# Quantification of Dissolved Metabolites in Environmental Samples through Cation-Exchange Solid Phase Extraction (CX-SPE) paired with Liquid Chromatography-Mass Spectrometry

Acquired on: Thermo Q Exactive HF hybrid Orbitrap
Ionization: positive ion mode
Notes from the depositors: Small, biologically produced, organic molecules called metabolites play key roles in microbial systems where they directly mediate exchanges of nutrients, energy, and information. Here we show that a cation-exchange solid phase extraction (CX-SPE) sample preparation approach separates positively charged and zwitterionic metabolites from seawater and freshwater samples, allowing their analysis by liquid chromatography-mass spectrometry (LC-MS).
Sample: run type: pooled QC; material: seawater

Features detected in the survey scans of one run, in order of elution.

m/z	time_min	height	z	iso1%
182.081	6.62	1.7e4	-	-
87.092	6.64	1.4e5	-	-
505.222	6.64	6.9e4	-	-
126.078	6.64	5.2e4	-	-
137.082	6.64	2.9e4	-	-
61.049	6.64	2.3e4	-	-
229.072	6.64	2.3e4	-	-
381.110	6.64	2.2e4	-	-
140.071	6.64	2.1e4	-	-
398.125	6.65	3.0e4	-	-
188.092	6.67	1.9e5	-	-
163.050	6.67	2.9e4	-	-
421.048	6.67	2.0e4	-	-
140.107	6.67	1.8e4	-	-
132.066	6.67	1.7e4	-	-
211.294	6.69	3.1e4	-	-
230.048	6.69	2.6e4	-	-
179.118	6.69	1.8e4	-	-
87.056	6.70	2.3e5	-	-
210.074	6.72	5.8e4	-	-
506.206	6.72	3.7e4	-	-
126.055	6.72	3.1e4	-	-
512.504	6.72	1.9e4	-	-
105.034	6.72	1.9e4	-	-
152.071	6.72	1.8e4	-	-
178.986	6.72	1.8e4	-	-
663.454	6.72	1.8e4	-	-
464.993	6.72	1.7e4	-	-
198.112	6.72	1.7e4	-	-
137.027	6.73	4.0e4	-	-
474.145	6.75	2.6e4	-	-
222.149	6.76	2.1e4	-	-
211.108	6.76	2.1e4	-	-
149.060	6.76	1.8e4	-	-
89.060	6.76	1.8e4	-	-
453.190	6.76	1.8e4	-	-
162.113	6.78	3.9e4	-	-
88.022	6.78	2.0e4	-	-
221.092	6.78	1.9e4	-	-
193.095	6.80	1.1e5	-	-
175.002	6.80	2.2e4	-	-
221.017	6.80	1.9e4	-	-
195.099	6.81	9.2e4	-	-
138.043	6.81	5.0e4	-	-
506.225	6.81	2.2e4	-	-
164.093	6.83	2.2e5	-	-
202.109	6.83	2.2e5	-	-
127.087	6.83	2.1e5	-	-
167.093	6.83	2.1e5	-	-
115.087	6.83	1.8e5	-	-
152.082	6.83	1.8e5	-	-
134.071	6.83	1.8e5	-	-
139.087	6.83	1.8e5	-	-
207.124	6.83	1.7e5	-	-
232.155	6.83	1.6e5	-	-
108.056	6.83	1.6e5	-	-
138.066	6.83	1.6e5	-	-
140.118	6.83	1.5e5	-	-
182.104	6.83	1.5e5	-	-
142.098	6.83	1.5e5	-	-
412.390	6.83	1.5e5	-	-
114.066	6.83	1.5e5	-	-
128.082	6.83	1.4e5	-	-
176.093	6.83	1.4e5	-	-
195.124	6.83	1.4e5	-	-
123.056	6.83	1.4e5	-	-
125.091	6.83	1.3e5	-	-
189.114	6.83	1.3e5	-	-
180.113	6.83	1.3e5	-	-
96.056	6.83	1.3e5	-	-
162.103	6.83	1.2e5	-	-
105.045	6.83	1.2e5	-	-
156.077	6.83	1.2e5	-	-
143.118	6.83	1.2e5	-	-
216.124	6.83	1.2e5	-	-
232.119	6.83	1.2e5	-	-
103.087	6.83	1.1e5	-	-
153.102	6.83	1.1e5	-	-
117.103	6.83	1.1e5	-	-
145.097	6.83	1.1e5	-	-
135.067	6.83	1.0e5	-	-
153.077	6.83	9.7e4	-	-
117.066	6.83	9.4e4	-	-
195.088	6.83	8.1e4	-	-
172.109	6.83	8.1e4	-	-
138.055	6.83	8.0e4	-	-
155.082	6.83	7.8e4	-	-
131.082	6.83	7.7e4	-	-
139.123	6.83	7.2e4	-	-
100.051	6.83	6.7e4	-	-
243.135	6.83	6.2e4	-	-
319.055	6.83	6.1e4	-	-
244.132	6.83	6.0e4	-	-
169.097	6.83	5.8e4	-	-
381.109	6.83	5.4e4	-	-
194.129	6.83	4.9e4	-	-
371.092	6.83	4.9e4	-	-
217.108	6.83	4.3e4	-	-
245.150	6.83	4.1e4	-	-
153.066	6.83	4.1e4	-	-
